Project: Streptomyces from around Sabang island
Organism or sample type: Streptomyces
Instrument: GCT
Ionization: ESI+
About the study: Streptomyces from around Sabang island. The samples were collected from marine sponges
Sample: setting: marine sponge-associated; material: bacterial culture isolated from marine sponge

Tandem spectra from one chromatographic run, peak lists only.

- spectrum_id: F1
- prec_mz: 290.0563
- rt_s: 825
|mz|intensity|
|---|---|
|95.0769|0.186|
|98.0638|0.525|
|108.0864|0.189|
|113.0545|0.339|
|117.0584|0.193|
|118.0591|1.000|
|120.0386|0.286|
|130.0642|0.605|
|131.0721|0.161|
|132.0746|0.165|
|138.1212|0.205|
|145.0968|0.161|
|146.0592|0.202|
|149.1383|0.155|
|154.0679|0.450|
|211.1390|0.286|
|273.1304|0.165|
|288.1222|0.171|

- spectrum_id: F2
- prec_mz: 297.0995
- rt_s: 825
|mz|intensity|
|---|---|
|106.0294|0.055|
|108.0422|1.000|
|109.0452|0.076|
|116.0692|0.162|
|118.0289|0.084|
|124.0337|0.067|
|126.0538|0.289|
|130.0622|0.076|
|134.0771|0.145|
|136.0376|0.979|
|137.0403|0.047|
|138.0452|0.047|
|146.0290|0.041|
|154.0521|0.079|
|164.0326|0.104|
|267.1124|0.121|
|279.0880|0.065|
|295.1400|0.051|

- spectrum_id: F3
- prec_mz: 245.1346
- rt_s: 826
|mz|intensity|
|---|---|
|91.0488|0.061|
|98.0515|0.135|
|103.0508|0.469|
|104.0544|0.053|
|105.0672|0.041|
|112.0226|0.044|
|120.0785|1.000|
|121.0822|0.092|
|125.0693|0.071|
|131.0481|0.034|
|137.0680|0.049|
|148.0719|0.032|
|153.0670|0.107|
|154.0751|0.219|

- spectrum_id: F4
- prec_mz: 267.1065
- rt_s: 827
|mz|intensity|
|---|---|
|92.0426|0.135|
|104.0456|0.061|
|105.0282|0.161|
|116.0463|0.142|
|118.0623|0.100|
|120.0414|1.000|
|121.0417|0.102|
|122.0567|0.079|
|130.0308|0.188|
|132.0335|0.121|
|134.0772|0.069|
|135.0841|0.081|
|138.0560|0.068|
|146.0546|0.214|
|148.0457|0.322|
|186.0575|0.086|
|194.0446|0.112|
|233.0583|0.055|

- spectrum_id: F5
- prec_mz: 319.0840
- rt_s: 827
|mz|intensity|
|---|---|
|91.0488|0.379|
|107.0570|0.220|
|128.0424|0.531|
|130.0241|0.421|
|132.0472|0.230|
|146.0556|1.000|
|156.0580|0.828|
|157.0623|0.243|
|186.0138|0.301|
|272.1307|0.366|
|286.0928|0.272|
|289.1507|0.291|
|291.1037|0.230|
|299.1415|0.230|
|300.1277|0.398|
|301.0631|0.444|
|303.1532|0.230|
|317.1539|0.828|

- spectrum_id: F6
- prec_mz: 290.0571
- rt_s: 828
|mz|intensity|
|---|---|
|91.0512|0.357|
|98.0531|0.987|
|99.0497|0.338|
|103.0677|0.439|
|105.0492|0.388|
|113.0388|0.338|
|118.0657|0.975|
|122.0733|0.458|
|130.0636|1.000|
|141.0468|0.516|
|146.0507|0.458|
|154.0905|0.382|
|155.0686|0.458|
|174.0835|0.350|
|211.1630|0.350|
|272.0438|0.338|
|273.1099|0.363|
|274.1210|0.414|

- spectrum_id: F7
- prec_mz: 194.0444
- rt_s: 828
|mz|intensity|
|---|---|
|91.0471|1.000|
|98.0460|0.379|
|103.0481|0.288|
|105.0383|0.225|
|107.0714|0.300|
|108.0535|0.246|
|117.0522|0.296|
|121.0601|0.454|
|121.1128|0.213|
|122.0660|0.188|
|125.0627|0.188|
|130.0478|0.229|
|133.0731|0.375|
|134.0670|0.250|
|139.0500|0.312|
|141.0188|0.192|
|149.1119|0.200|
|150.0841|0.217|

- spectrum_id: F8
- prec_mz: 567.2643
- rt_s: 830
|mz|intensity|
|---|---|
|130.0633|1.000|
|131.0659|0.092|
|132.0784|0.055|
|284.1383|0.787|
|285.1414|0.166|
|322.1123|0.036|

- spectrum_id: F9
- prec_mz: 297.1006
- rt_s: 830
|mz|intensity|
|---|---|
|90.0316|0.037|
|106.0320|0.087|
|108.0432|0.935|
|109.0439|0.058|
|116.0660|0.192|
|118.0290|0.065|
|124.0412|0.035|
|126.0507|0.366|
|127.0527|0.041|
|130.0684|0.080|
|134.0771|0.111|
|136.0379|1.000|
|137.0435|0.059|
|154.0515|0.104|
|164.0336|0.181|
|251.1049|0.043|
|267.1071|0.094|
|279.0988|0.048|

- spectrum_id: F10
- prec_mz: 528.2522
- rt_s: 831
|mz|intensity|
|---|---|
|120.0786|0.039|
|130.0633|1.000|
|131.0658|0.097|
|132.0780|0.048|
|284.1389|0.627|
|285.1415|0.135|

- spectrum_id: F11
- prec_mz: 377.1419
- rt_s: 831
|mz|intensity|
|---|---|
|96.0386|0.068|
|103.0579|0.100|
|120.0776|0.092|
|257.1042|1.000|
|258.0973|0.128|
|282.0866|0.125|
|286.1165|0.073|
|298.1069|0.074|
|300.1008|0.117|
|301.1368|0.099|
|317.0686|0.074|
|319.1046|0.065|
|345.1291|0.278|
|359.1462|0.079|
|360.1164|0.539|
|361.1215|0.205|
|362.1243|0.071|
|375.2301|0.252|

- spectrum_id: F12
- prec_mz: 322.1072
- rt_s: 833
|mz|intensity|
|---|---|
|98.0543|0.095|
|103.0526|0.178|
|105.0623|0.054|
|106.0664|0.044|
|112.0214|0.083|
|120.0779|1.000|
|121.0836|0.074|
|125.0698|0.040|
|126.0704|0.046|
|130.0580|0.053|
|153.0642|0.048|
|154.0720|0.333|
|245.1291|0.208|
|246.1298|0.040|
|322.1118|0.106|

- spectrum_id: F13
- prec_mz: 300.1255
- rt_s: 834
|mz|intensity|
|---|---|
|103.0537|0.102|
|104.0482|0.107|
|113.0691|0.223|
|118.0637|0.076|
|120.0801|0.114|
|121.0624|0.126|
|128.0531|0.126|
|130.0654|0.413|
|131.0545|0.114|
|132.0439|0.470|
|136.0460|0.100|
|139.0826|0.063|
|146.0568|0.112|
|155.0744|0.080|
|157.0788|0.131|
|267.1020|0.102|
|282.1175|1.000|
|283.1274|0.319|

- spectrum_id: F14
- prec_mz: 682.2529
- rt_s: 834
|mz|intensity|
|---|---|
|306.1198|0.111|
|397.1240|0.039|
|399.1257|1.000|
|400.1310|0.189|
|401.1341|0.088|
|402.1243|0.033|
|403.1299|0.031|

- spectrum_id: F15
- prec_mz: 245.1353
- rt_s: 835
|mz|intensity|
|---|---|
|91.0488|0.052|
|98.0512|0.128|
|103.0508|0.499|
|104.0547|0.041|
|105.0660|0.052|
|112.0261|0.037|
|120.0785|1.000|
|121.0825|0.070|
|125.0674|0.061|
|126.0693|0.031|
|131.0485|0.034|
|137.0694|0.049|
|153.0661|0.083|
|154.0740|0.216|

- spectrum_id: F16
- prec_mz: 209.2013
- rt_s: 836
|mz|intensity|
|---|---|
|91.0480|0.092|
|94.0609|0.053|
|98.0541|0.129|
|103.0503|0.153|
|114.0958|0.109|
|115.0531|0.164|
|121.0697|0.148|
|125.0615|0.058|
|127.1204|1.000|
|128.1242|0.073|
|129.0514|0.053|
|134.0744|0.055|
|138.1198|0.066|
|140.0477|0.064|
|154.0670|0.198|
|163.1189|0.052|
|182.0845|0.073|
|209.2041|0.264|

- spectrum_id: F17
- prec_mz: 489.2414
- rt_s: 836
|mz|intensity|
|---|---|
|98.0544|0.102|
|103.0507|0.080|
|120.0783|1.000|
|121.0817|0.086|
|125.0676|0.043|
|126.0744|0.039|
|131.0462|0.048|
|148.0750|0.035|
|153.0637|0.054|
|154.0738|0.602|
|155.0759|0.036|
|172.1133|0.072|
|245.1371|0.056|

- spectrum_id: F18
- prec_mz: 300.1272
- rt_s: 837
|mz|intensity|
|---|---|
|103.0514|0.088|
|104.0476|0.070|
|106.0624|0.072|
|109.0757|0.054|
|113.0715|0.044|
|114.0539|0.057|
|120.0718|0.081|
|128.0464|0.096|
|130.0634|0.429|
|131.0725|0.063|
|132.0420|0.357|
|139.0891|0.072|
|146.0604|0.076|
|157.0669|0.078|
|158.0629|0.100|
|267.1114|0.066|
|282.1191|1.000|
|283.1256|0.148|

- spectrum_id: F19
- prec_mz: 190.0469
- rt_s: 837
|mz|intensity|
|---|---|
|89.0320|0.866|
|90.0397|0.152|
|101.0325|0.123|
|102.0323|0.134|
|103.0492|0.184|
|104.0571|0.136|
|115.0416|0.159|
|116.0474|1.000|
|117.0532|0.374|
|119.0401|0.102|
|120.0511|0.146|
|128.0394|0.205|
|130.0593|0.182|
|131.0681|0.146|
|132.0629|0.173|
|144.0398|0.259|
|149.0541|0.111|
|190.0478|0.328|

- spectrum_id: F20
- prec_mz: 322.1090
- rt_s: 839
|mz|intensity|
|---|---|
|98.0531|0.094|
|103.0521|0.277|
|105.0657|0.077|
|112.0237|0.076|
|120.0784|1.000|
|121.0810|0.073|
|125.0681|0.059|
|131.0476|0.041|
|137.0707|0.054|
|153.0633|0.046|
|154.0737|0.373|
|245.1292|0.192|
|246.1293|0.030|

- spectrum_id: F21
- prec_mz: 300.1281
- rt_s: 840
|mz|intensity|
|---|---|
|104.0514|0.053|
|113.0672|0.093|
|120.0768|0.047|
|121.0729|0.066|
|128.0500|0.125|
|130.0618|0.583|
|131.0677|0.089|
|132.0426|0.164|
|139.0814|0.099|
|146.0566|0.119|
|157.0753|0.091|
|158.0653|0.047|
|254.1227|0.085|
|267.1131|0.080|
|272.1370|0.065|
|282.1220|1.000|
|283.1291|0.148|
|284.1153|0.048|

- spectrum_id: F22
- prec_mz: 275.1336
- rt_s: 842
|mz|intensity|
|---|---|
|91.0456|0.649|
|103.0462|0.374|
|107.0384|0.374|
|115.0445|0.786|
|116.0425|0.427|
|120.0514|0.786|
|121.0679|0.527|
|130.0583|1.000|
|130.1491|0.389|
|134.0879|0.496|
|137.0689|0.534|
|145.0755|0.443|
|146.0546|0.382|
|147.0832|0.656|
|148.0475|0.389|
|150.0547|0.366|
|161.1055|0.420|
|176.0947|0.420|

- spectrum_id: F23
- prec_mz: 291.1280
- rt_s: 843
|mz|intensity|
|---|---|
|99.0608|0.910|
|103.0492|0.988|
|108.0722|0.494|
|110.0578|0.618|
|112.9774|0.505|
|114.0811|0.584|
|116.0841|0.640|
|120.0469|0.562|
|122.0904|0.505|
|126.0553|0.517|
|130.0631|0.820|
|137.0638|0.517|
|138.1196|0.618|
|230.0804|0.685|
|273.1277|0.607|
|275.0890|0.550|
|276.1223|1.000|
|289.1068|0.663|

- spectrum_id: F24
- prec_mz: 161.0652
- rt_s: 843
|mz|intensity|
|---|---|
|89.0301|0.216|
|91.0499|0.125|
|92.0315|0.063|
|104.0447|0.073|
|105.0675|0.227|
|115.0574|0.171|
|116.0469|0.332|
|117.0570|0.312|
|118.0607|1.000|
|119.0551|0.063|
|125.0677|0.075|
|130.0639|0.133|
|131.0556|0.068|
|132.0784|0.105|
|133.0692|0.248|
|134.0662|0.114|
|144.0660|0.043|
|161.0664|0.310|

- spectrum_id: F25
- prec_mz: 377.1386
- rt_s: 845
|mz|intensity|
|---|---|
|96.0364|0.072|
|130.0587|0.058|
|159.0895|0.074|
|175.0863|0.049|
|186.1095|0.077|
|187.1080|0.050|
|244.0875|0.052|
|256.0965|0.086|
|257.1013|1.000|
|258.1034|0.145|
|282.0854|0.172|
|300.0888|0.073|
|301.0940|0.050|
|317.1224|0.130|
|360.1181|0.608|
|361.1259|0.097|
|375.1979|0.103|
|377.1435|0.581|

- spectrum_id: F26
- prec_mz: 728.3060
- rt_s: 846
|mz|intensity|
|---|---|
|130.0650|0.343|
|284.1420|0.302|
|303.1132|1.000|
|306.1202|0.578|
|307.1160|0.258|
|322.0867|0.151|
|340.0934|0.648|
|346.1066|0.094|
|358.1036|0.456|
|359.1048|0.101|
|368.0950|0.207|
|443.1355|0.121|
|444.1280|0.224|
|444.6748|0.451|
|445.1627|0.320|
|445.6800|0.216|
|446.1265|0.163|
|448.1743|0.120|

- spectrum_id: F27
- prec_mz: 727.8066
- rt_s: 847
|mz|intensity|
|---|---|
|130.0644|0.396|
|284.1288|0.211|
|303.1121|1.000|
|304.1129|0.133|
|306.1196|0.994|
|307.1196|0.181|
|308.1184|0.080|
|322.0927|0.251|
|340.0911|0.260|
|358.1082|0.395|
|359.1020|0.099|
|442.1118|0.140|
|443.1136|0.244|
|444.1684|0.140|
|444.6769|0.582|
|445.1722|0.500|
|445.6851|0.171|
|446.1367|0.174|

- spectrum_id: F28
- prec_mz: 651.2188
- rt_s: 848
|mz|intensity|
|---|---|
|284.1331|0.098|
|306.1233|0.136|
|322.0870|0.352|
|323.0890|0.086|
|340.0965|0.527|
|341.1059|0.078|
|358.1056|0.478|
|359.1127|0.158|
|366.1328|0.060|
|367.1317|0.116|
|368.1009|1.000|
|369.1017|0.277|
|370.1296|0.365|
|371.1343|0.148|
|386.0997|0.435|
|387.1170|0.071|
|605.2160|0.321|
|606.2165|0.165|

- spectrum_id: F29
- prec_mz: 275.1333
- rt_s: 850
|mz|intensity|
|---|---|
|91.0503|0.377|
|92.0440|0.177|
|97.0039|0.171|
|98.0576|0.246|
|100.0678|0.308|
|103.0497|0.292|
|105.0711|0.282|
|107.0396|0.174|
|108.0484|0.200|
|109.0711|0.269|
|118.0532|0.184|
|120.0436|1.000|
|121.0722|0.226|
|124.1063|0.354|
|128.0683|0.229|
|130.0580|0.524|
|133.0802|0.298|
|137.0506|0.171|

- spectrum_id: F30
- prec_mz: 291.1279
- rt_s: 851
|mz|intensity|
|---|---|
|95.0796|0.284|
|98.0555|1.000|
|114.0910|0.866|
|115.0825|0.393|
|120.0446|0.423|
|125.0596|0.269|
|128.0489|0.269|
|130.0594|0.900|
|136.0458|0.274|
|137.0814|0.313|
|138.1200|0.279|
|143.0629|0.308|
|145.0840|0.338|
|146.0578|0.279|
|260.1679|0.299|
|272.1026|0.264|
|275.1408|0.761|
|289.1522|0.642|

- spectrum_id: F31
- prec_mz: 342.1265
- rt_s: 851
|mz|intensity|
|---|---|
|94.0429|0.191|
|103.0522|0.272|
|107.0564|0.183|
|111.0355|0.183|
|115.0530|0.524|
|117.0307|0.215|
|121.0601|0.552|
|124.0510|0.165|
|130.0631|0.560|
|131.0419|0.309|
|137.0569|0.298|
|146.0579|0.285|
|263.1479|0.181|
|266.0999|0.168|
|311.0963|1.000|
|324.0842|0.238|
|329.3153|0.225|
|340.2225|0.215|

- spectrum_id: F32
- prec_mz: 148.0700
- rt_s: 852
|mz|intensity|
|---|---|
|103.0527|1.000|
|105.0661|0.628|
|106.0628|0.341|
|116.0235|0.395|
|119.1204|0.093|
|131.0410|0.542|
|146.0499|0.465|

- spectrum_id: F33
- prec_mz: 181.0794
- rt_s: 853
|mz|intensity|
|---|---|
|91.0498|0.156|
|92.0485|0.042|
|93.0614|0.146|
|95.0412|0.070|
|100.9962|0.034|
|103.0500|0.225|
|105.0257|0.031|
|109.0709|0.044|
|111.0528|0.047|
|116.0617|0.037|
|121.0621|1.000|
|122.0633|0.123|
|140.0717|0.043|
|141.0578|0.031|
|145.1014|0.033|

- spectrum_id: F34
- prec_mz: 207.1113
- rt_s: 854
|mz|intensity|
|---|---|
|104.0428|0.124|
|105.0436|1.000|
|106.0572|0.643|
|107.0547|0.326|
|109.0640|0.131|
|116.0478|0.136|
|118.0615|0.102|
|119.0629|0.225|
|121.0233|0.109|
|123.1001|0.169|
|124.0557|0.109|
|127.1222|0.515|
|128.1067|0.104|
|130.0619|0.313|
|130.1470|0.102|
|131.0570|0.137|
|133.0716|0.164|
|147.1119|0.154|

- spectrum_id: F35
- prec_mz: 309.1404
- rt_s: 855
|mz|intensity|
|---|---|
|92.0429|0.110|
|120.0420|1.000|
|121.0470|0.054|
|275.1362|0.077|
|291.1328|0.145|

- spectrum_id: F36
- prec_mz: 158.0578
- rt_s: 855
|mz|intensity|
|---|---|
|96.0388|0.302|
|103.8952|0.059|
|105.0590|0.198|
|110.8609|0.066|
|111.0663|0.059|
|113.0973|1.000|
|113.9607|0.044|
|114.1170|0.044|
|115.0620|0.375|
|116.0325|0.191|
|117.0546|0.316|
|130.0590|0.824|
|130.8535|0.125|
|141.0888|0.419|

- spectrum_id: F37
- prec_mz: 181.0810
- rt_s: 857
|mz|intensity|
|---|---|
|91.0460|0.145|
|93.0609|0.123|
|94.0657|0.074|
|100.9990|0.065|
|102.0422|0.048|
|103.0518|0.207|
|104.0677|0.030|
|107.0489|0.033|
|114.0395|0.031|
|115.0522|0.036|
|121.0629|1.000|
|135.0744|0.031|
|152.0584|0.038|

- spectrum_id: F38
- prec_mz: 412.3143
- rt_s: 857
|mz|intensity|
|---|---|
|98.0946|0.030|
|103.0493|0.007|
|105.0662|0.008|
|109.0978|0.007|
|132.0672|0.006|
|267.1111|0.021|
|274.2273|0.008|
|364.2655|0.007|
|379.2837|0.007|
|384.1189|0.007|
|392.3055|0.009|
|394.3076|0.025|
|396.1176|0.008|
|396.2817|0.009|
|397.2973|0.015|
|410.1694|0.008|
|410.3026|0.023|
|412.3203|1.000|

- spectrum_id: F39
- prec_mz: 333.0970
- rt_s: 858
|mz|intensity|
|---|---|
|96.0342|0.159|
|105.0526|0.220|
|113.0606|0.134|
|118.0592|0.149|
|120.0762|0.278|
|130.0595|0.190|
|131.0530|0.142|
|150.0445|0.124|
|151.0630|0.232|
|156.0682|0.173|
|168.0903|0.124|
|200.0294|0.144|
|261.0915|0.173|
|290.1429|0.134|
|315.0987|0.363|
|316.0949|0.385|
|316.1938|0.168|
|331.1312|1.000|

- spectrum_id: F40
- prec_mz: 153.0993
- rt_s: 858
|mz|intensity|
|---|---|
|95.0559|1.000|
|97.0303|0.810|
|98.0346|0.090|
|106.0619|0.570|
|110.0408|0.580|
|111.0462|0.420|
|121.9883|0.210|
|122.0538|0.380|
|124.0685|0.850|
|125.1284|0.110|
|133.9101|0.080|

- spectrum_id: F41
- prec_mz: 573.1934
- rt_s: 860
|mz|intensity|
|---|---|
|283.0730|0.305|
|301.0852|0.555|
|302.0829|0.075|
|310.1427|0.063|
|319.0948|0.532|
|320.0959|0.091|
|326.1415|0.105|
|327.0992|0.058|
|328.1193|0.115|
|329.0815|1.000|
|330.0936|0.208|
|331.1311|0.122|
|332.1360|0.058|
|333.1130|0.102|
|347.0916|0.545|
|348.0984|0.065|
|527.1893|0.123|
|528.2038|0.052|

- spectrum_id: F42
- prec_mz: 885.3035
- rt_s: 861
|mz|intensity|
|---|---|
|301.0785|0.296|
|304.0701|0.384|
|319.0851|0.404|
|320.0820|0.296|
|321.0840|0.236|
|322.0933|0.310|
|323.0794|0.215|
|398.0645|0.290|
|399.1296|0.226|
|415.0667|0.522|
|416.0874|0.515|
|417.0644|0.310|
|435.1348|0.219|
|548.1794|0.273|
|641.1826|0.229|
|642.1814|1.000|
|643.2024|0.997|
|644.1658|0.273|

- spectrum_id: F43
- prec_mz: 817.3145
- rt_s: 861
|mz|intensity|
|---|---|
|283.0731|0.315|
|284.0735|0.067|
|301.0812|0.799|
|302.0874|0.170|
|319.0912|0.552|
|320.0966|0.105|
|329.0791|1.000|
|330.0832|0.411|
|331.0826|0.093|
|347.0890|0.679|
|348.0943|0.212|
|452.1707|0.071|
|527.1926|0.184|
|528.1979|0.208|
|529.2072|0.082|
|573.1957|0.423|
|574.2028|0.372|
|575.2055|0.123|

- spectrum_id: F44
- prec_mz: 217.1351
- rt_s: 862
|mz|intensity|
|---|---|
|92.0426|0.170|
|102.0371|0.083|
|103.0546|0.403|
|104.0480|0.109|
|106.0668|0.134|
|113.0325|0.072|
|115.0467|0.230|
|116.0442|0.189|
|118.0556|0.221|
|119.0558|0.076|
|120.0442|1.000|
|121.0638|0.211|
|128.0453|0.072|
|130.0643|0.093|
|132.0731|0.102|
|139.0796|0.075|
|144.0644|0.089|
|159.0912|0.072|

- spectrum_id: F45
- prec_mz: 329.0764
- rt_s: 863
|mz|intensity|
|---|---|
|98.0534|0.067|
|120.0799|0.069|
|121.0701|0.063|
|123.0748|0.050|
|130.0601|0.110|
|190.0399|0.048|
|283.0782|0.262|
|284.0724|0.075|
|298.1273|0.063|
|301.0822|1.000|
|302.0811|0.161|
|303.0833|0.046|
|310.1380|0.078|
|311.1067|0.061|
|313.1113|0.141|
|319.0898|0.714|
|320.0914|0.079|
|327.1336|0.084|

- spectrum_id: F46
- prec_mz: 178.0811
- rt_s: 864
|mz|intensity|
|---|---|
|89.0294|0.058|
|91.0465|0.132|
|93.0632|0.143|
|94.0359|0.049|
|95.0276|0.136|
|100.9989|0.293|
|103.0488|0.532|
|104.0509|0.148|
|105.0642|0.099|
|115.0425|0.061|
|116.0695|0.063|
|117.0578|0.192|
|118.0602|0.071|
|120.0458|0.185|
|121.0626|1.000|
|131.0676|0.094|
|150.0453|0.045|
|160.0909|0.056|

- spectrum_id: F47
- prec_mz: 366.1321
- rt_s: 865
|mz|intensity|
|---|---|
|119.0786|0.212|
|120.0715|0.387|
|123.0522|1.000|
|124.0370|0.765|
|141.0637|0.195|
|143.0668|0.192|
|144.0476|0.204|
|289.0847|0.323|
|304.1174|0.317|
|317.1407|0.233|
|321.1479|0.212|
|324.1558|0.206|
|332.1140|0.259|
|334.1118|0.311|
|336.0934|0.177|
|347.1111|0.256|
|350.1360|0.247|
|364.1624|0.503|

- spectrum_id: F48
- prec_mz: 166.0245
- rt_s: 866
|mz|intensity|
|---|---|
|93.0505|0.095|
|95.0704|0.033|
|103.0478|0.043|
|104.0512|0.152|
|105.0671|1.000|
|106.0733|0.067|
|107.0735|0.051|
|108.0647|0.073|
|111.0269|0.041|
|121.0664|0.108|
|122.0735|0.061|
|126.0613|0.078|
|133.0703|0.212|
|135.0840|0.036|
|137.0992|0.104|
|148.0173|0.056|
|149.0994|0.165|

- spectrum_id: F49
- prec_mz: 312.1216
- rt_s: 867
|mz|intensity|
|---|---|
|91.0499|0.273|
|103.0475|0.255|
|110.0439|0.241|
|114.0319|0.241|
|115.0674|0.308|
|116.0530|0.308|
|117.0510|0.346|
|120.0548|0.332|
|125.0661|0.857|
|130.0622|1.000|
|131.0624|0.313|
|144.0710|0.210|
|158.0536|0.301|
|266.1205|0.255|
|269.1102|0.360|
|284.1310|0.782|
|294.1107|0.348|
|295.1167|0.299|

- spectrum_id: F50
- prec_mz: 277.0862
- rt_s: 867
|mz|intensity|
|---|---|
|89.0319|0.448|
|91.0469|0.418|
|98.0583|0.560|
|99.0400|0.433|
|107.0304|0.686|
|110.0046|0.433|
|115.0469|1.000|
|116.0443|0.634|
|117.0506|0.657|
|121.0492|0.604|
|131.0558|0.627|
|143.1135|0.530|
|147.0883|0.642|
|149.0138|0.500|
|152.0431|0.530|
|197.1187|0.425|
|258.0992|0.440|
|275.1600|0.515|

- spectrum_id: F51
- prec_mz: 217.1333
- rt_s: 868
|mz|intensity|
|---|---|
|97.0642|0.205|
|103.0517|0.493|
|104.0572|0.240|
|105.0639|0.917|
|106.0673|0.330|
|107.0632|0.361|
|108.0352|0.219|
|112.0338|0.188|
|115.0487|0.510|
|117.0557|0.573|
|118.0606|0.278|
|120.0505|1.000|
|121.0765|0.372|
|123.0443|0.194|
|130.0469|0.247|
|131.0564|0.257|
|136.0786|0.194|
|145.0746|0.351|

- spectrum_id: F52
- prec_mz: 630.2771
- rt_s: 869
|mz|intensity|
|---|---|
|120.0765|0.073|
|264.0992|1.000|
|265.1036|0.055|
|267.1058|0.066|
|283.0833|0.039|
|301.0905|0.095|
|319.0974|0.079|
|366.1430|0.046|
|383.1233|0.067|
|384.1311|0.121|
|385.1273|0.142|
|386.1451|0.183|
|386.6602|0.060|
|387.1720|0.122|
|388.1642|0.105|
|389.1357|0.105|
|390.1414|0.044|
|584.1547|0.067|

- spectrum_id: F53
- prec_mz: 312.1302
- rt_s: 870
|mz|intensity|
|---|---|
|103.0492|0.066|
|107.0487|0.298|
|115.0536|0.058|
|118.0609|0.053|
|119.0437|0.053|
|120.0750|0.165|
|125.0696|0.272|
|130.0626|0.552|
|132.0848|0.062|
|136.0710|0.110|
|266.1195|0.052|
|282.1233|0.093|
|283.1357|0.100|
|284.1369|0.108|
|294.1178|0.100|
|295.1265|0.082|
|310.1960|0.059|
|312.1338|1.000|

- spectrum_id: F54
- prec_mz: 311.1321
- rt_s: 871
|mz|intensity|
|---|---|
|103.0465|0.200|
|107.0500|0.745|
|114.0422|0.196|
|115.0508|0.239|
|118.0631|0.183|
|119.0479|0.161|
|120.0734|0.564|
|121.0770|0.175|
|125.0685|0.386|
|130.0626|1.000|
|132.0720|0.181|
|136.0753|0.299|
|266.1160|0.214|
|282.1201|0.208|
|283.1418|0.174|
|284.1413|0.222|
|294.1362|0.230|
|311.1342|0.644|

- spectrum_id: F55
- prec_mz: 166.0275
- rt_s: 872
|mz|intensity|
|---|---|
|91.0490|0.082|
|94.0555|0.035|
|103.0520|0.241|
|104.0461|0.092|
|105.0676|1.000|
|106.0770|0.053|
|107.0586|0.072|
|108.0787|0.077|
|120.0771|0.039|
|121.0024|0.035|
|121.0675|0.035|
|122.0863|0.038|
|123.0857|0.045|
|130.0568|0.037|
|133.0540|0.048|
|135.0853|0.046|
|149.0569|0.038|
|151.0056|0.059|

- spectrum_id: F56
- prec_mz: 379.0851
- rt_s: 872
|mz|intensity|
|---|---|
|107.0768|0.180|
|120.0527|0.420|
|129.0603|0.176|
|299.0738|0.189|
|300.1236|0.233|
|301.1277|0.270|
|313.0990|0.510|
|314.1058|0.240|
|317.0967|0.158|
|319.1142|0.169|
|331.1213|0.244|
|332.1075|0.182|
|334.1207|0.248|
|350.1516|0.167|
|360.1208|1.000|
|361.1210|0.354|
|363.1618|0.191|
|377.1745|0.675|

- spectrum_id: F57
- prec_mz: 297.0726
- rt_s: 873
|mz|intensity|
|---|---|
|92.0463|0.405|
|103.0474|0.405|
|107.0557|0.884|
|120.0664|0.438|
|121.0554|0.438|
|123.0686|0.438|
|130.0640|0.851|
|131.0623|0.710|
|132.0439|0.942|
|142.0515|0.380|
|143.0734|0.479|
|147.0901|0.487|
|162.0399|0.372|
|235.0777|0.455|
|253.0688|0.397|
|267.0869|1.000|
|277.1110|0.388|
|279.0746|0.587|

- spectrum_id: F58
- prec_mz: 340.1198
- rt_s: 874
|mz|intensity|
|---|---|
|103.0561|0.622|
|105.0682|0.456|
|107.0745|0.382|
|108.0445|0.706|
|111.0353|0.353|
|115.0502|0.573|
|121.0271|0.294|
|123.0931|0.510|
|149.0535|0.529|
|262.1059|0.402|
|263.1302|0.426|
|281.0888|0.348|
|309.1411|0.353|
|310.1388|0.372|
|311.1024|0.343|
|321.1349|0.363|
|323.1319|0.666|
|338.1415|1.000|

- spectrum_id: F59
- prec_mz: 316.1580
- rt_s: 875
|mz|intensity|
|---|---|
|94.0611|0.229|
|99.0846|0.534|
|106.0594|0.400|
|113.0101|0.475|
|114.0440|0.212|
|118.0620|0.229|
|120.0413|0.605|
|127.0847|0.623|
|130.0591|0.795|
|132.0440|0.473|
|146.0540|0.315|
|155.0348|0.192|
|158.0592|0.557|
|270.1508|0.317|
|298.1477|1.000|
|300.1399|0.315|
|314.1313|0.310|
|314.2327|0.189|

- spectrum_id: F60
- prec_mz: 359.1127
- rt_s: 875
|mz|intensity|
|---|---|
|105.0606|0.199|
|112.0685|0.473|
|120.0404|0.238|
|121.0616|0.207|
|130.0576|0.261|
|282.1354|0.358|
|289.0789|0.414|
|300.1152|0.268|
|301.0789|1.000|
|315.0875|0.350|
|319.0951|0.440|
|329.0844|0.466|
|339.1632|0.233|
|341.1071|0.744|
|342.1608|0.207|
|343.1103|0.210|
|347.0802|0.887|
|357.1490|0.271|

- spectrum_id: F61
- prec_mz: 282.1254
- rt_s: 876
|mz|intensity|
|---|---|
|91.0437|0.103|
|93.0595|0.048|
|101.0541|0.071|
|103.0509|0.192|
|106.0575|0.105|
|108.0980|0.057|
|117.0585|0.048|
|121.0624|0.188|
|128.0368|0.053|
|130.0618|1.000|
|132.0376|0.046|
|150.0236|0.049|
|170.0694|0.086|
|263.0479|0.047|
|264.0935|0.099|
|265.1177|0.130|
|267.1085|0.106|
|282.1248|0.294|

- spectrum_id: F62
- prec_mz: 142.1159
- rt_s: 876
|mz|intensity|
|---|---|
|73.9536|0.036|
|109.0305|0.262|
|110.0031|0.256|
|112.0164|0.274|
|112.8937|0.071|
|113.0330|1.000|
|136.9763|0.048|

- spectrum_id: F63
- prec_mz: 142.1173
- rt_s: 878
|mz|intensity|
|---|---|
|81.0774|0.063|
|101.0165|0.079|
|112.0204|0.583|
|113.0228|0.921|
|126.0355|1.000|

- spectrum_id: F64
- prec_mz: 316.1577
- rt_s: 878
|mz|intensity|
|---|---|
|91.0460|0.127|
|99.0892|0.276|
|103.0495|0.102|
|105.0775|0.093|
|114.0357|0.260|
|127.0865|0.178|
|130.0645|0.609|
|131.0650|0.102|
|132.0411|0.339|
|134.0533|0.130|
|146.0584|0.191|
|157.0773|0.115|
|257.0959|0.105|
|270.1720|0.163|
|298.1508|1.000|
|299.1606|0.179|
|300.1482|0.126|
|314.1118|0.094|

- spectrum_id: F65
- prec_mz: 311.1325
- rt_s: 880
|mz|intensity|
|---|---|
|91.0486|0.142|
|103.0504|0.220|
|107.0481|1.000|
|108.0494|0.113|
|113.0319|0.099|
|114.0394|0.175|
|115.0547|0.032|
|119.0463|0.151|
|120.0778|0.860|
|121.0787|0.086|
|130.0662|0.058|
|135.0641|0.043|
|136.0736|0.434|
|146.0514|0.038|
|283.1396|0.242|
|284.1439|0.069|
|311.1358|0.403|

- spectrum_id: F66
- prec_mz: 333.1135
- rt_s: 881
|mz|intensity|
|---|---|
|95.0773|0.435|
|98.9698|0.259|
|106.0652|0.430|
|107.0432|0.575|
|122.0727|0.342|
|130.0597|1.000|
|135.0544|0.264|
|140.1056|0.445|
|141.0614|0.259|
|143.0874|0.269|
|147.0555|0.264|
|157.0562|0.301|
|276.0019|0.321|
|286.2049|0.254|
|290.1318|0.404|
|291.1305|0.249|
|300.1250|0.280|
|331.1314|0.482|

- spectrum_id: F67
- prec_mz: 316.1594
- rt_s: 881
|mz|intensity|
|---|---|
|96.0757|0.067|
|99.0521|0.082|
|103.0501|0.107|
|114.0377|0.123|
|120.0773|0.115|
|127.1121|0.070|
|128.0456|0.165|
|130.0623|0.963|
|131.0687|0.081|
|132.0434|0.338|
|146.0632|0.155|
|157.0675|0.104|
|270.1536|0.425|
|288.1712|0.134|
|298.1516|1.000|
|299.1557|0.241|
|300.1439|0.069|
|314.1233|0.090|

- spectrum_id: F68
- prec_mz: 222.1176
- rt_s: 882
|mz|intensity|
|---|---|
|91.0469|0.134|
|92.0562|0.031|
|93.0637|0.051|
|103.0505|0.336|
|104.0532|0.041|
|112.0166|0.040|
|113.0267|0.073|
|121.0623|1.000|
|122.0680|0.050|

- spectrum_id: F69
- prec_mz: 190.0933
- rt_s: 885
|mz|intensity|
|---|---|
|89.0350|0.120|
|93.0520|0.082|
|102.0347|0.082|
|103.0479|1.000|
|104.0456|0.088|
|110.0607|0.079|
|112.0738|0.136|
|115.0531|0.385|
|116.0498|0.197|
|117.0565|0.420|
|118.0693|0.095|
|120.0737|0.137|
|123.1015|0.068|
|130.0680|0.120|
|131.0516|0.367|
|133.0677|0.070|
|143.0718|0.117|
|144.0745|0.400|

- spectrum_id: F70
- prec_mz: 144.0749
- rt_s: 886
|mz|intensity|
|---|---|
|90.0376|0.446|
|112.0201|0.436|
|113.0285|0.366|
|114.0322|0.584|
|115.0502|0.614|
|116.0440|0.495|
|118.0668|0.297|
|126.0287|1.000|
|128.0526|0.396|

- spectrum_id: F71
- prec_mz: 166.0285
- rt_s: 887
|mz|intensity|
|---|---|
|87.0581|0.048|
|94.0635|0.045|
|95.9969|0.062|
|97.0073|0.396|
|103.0582|0.100|
|104.0552|0.046|
|105.0690|1.000|
|106.0664|0.576|
|109.0495|0.117|
|110.0528|0.045|
|120.0394|0.114|
|122.0537|0.045|
|125.0041|0.667|
|126.0233|0.061|
|134.0647|0.087|
|142.0497|0.070|
|142.0995|0.049|
|149.1068|0.080|

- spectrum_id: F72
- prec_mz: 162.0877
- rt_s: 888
|mz|intensity|
|---|---|
|89.0393|0.076|
|91.0491|0.073|
|92.0501|0.049|
|102.0413|0.086|
|103.0508|0.244|
|105.0671|1.000|
|106.0589|0.051|
|115.0534|0.643|
|116.0498|0.168|
|117.0635|0.385|
|118.0633|0.063|
|127.0520|0.036|
|128.0465|0.042|
|130.0682|0.136|
|143.0710|0.063|
|144.0768|0.570|
|145.0836|0.115|
|155.0488|0.036|

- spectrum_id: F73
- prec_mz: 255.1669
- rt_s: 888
|mz|intensity|
|---|---|
|103.0563|0.107|
|105.0611|0.069|
|106.0734|0.055|
|112.1100|0.125|
|113.1053|0.063|
|115.0586|0.059|
|117.0540|0.182|
|121.0714|0.078|
|130.1186|1.000|
|131.0547|0.051|
|131.1247|0.113|
|132.0454|0.123|
|133.0565|0.065|
|134.0611|0.169|
|135.0677|0.063|
|160.0713|0.070|
|178.0868|0.086|
|255.1704|0.102|

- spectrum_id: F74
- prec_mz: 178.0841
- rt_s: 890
|mz|intensity|
|---|---|
|91.0495|0.180|
|93.0602|0.086|
|95.0299|0.079|
|100.0730|0.068|
|100.9986|0.378|
|103.0505|0.268|
|104.0451|0.152|
|106.0629|0.169|
|115.0639|0.055|
|117.0570|0.286|
|118.0582|0.093|
|120.0408|0.082|
|121.0620|1.000|
|130.0614|0.267|
|133.0515|0.089|
|134.0607|0.343|
|135.0705|0.057|
|160.0850|0.057|
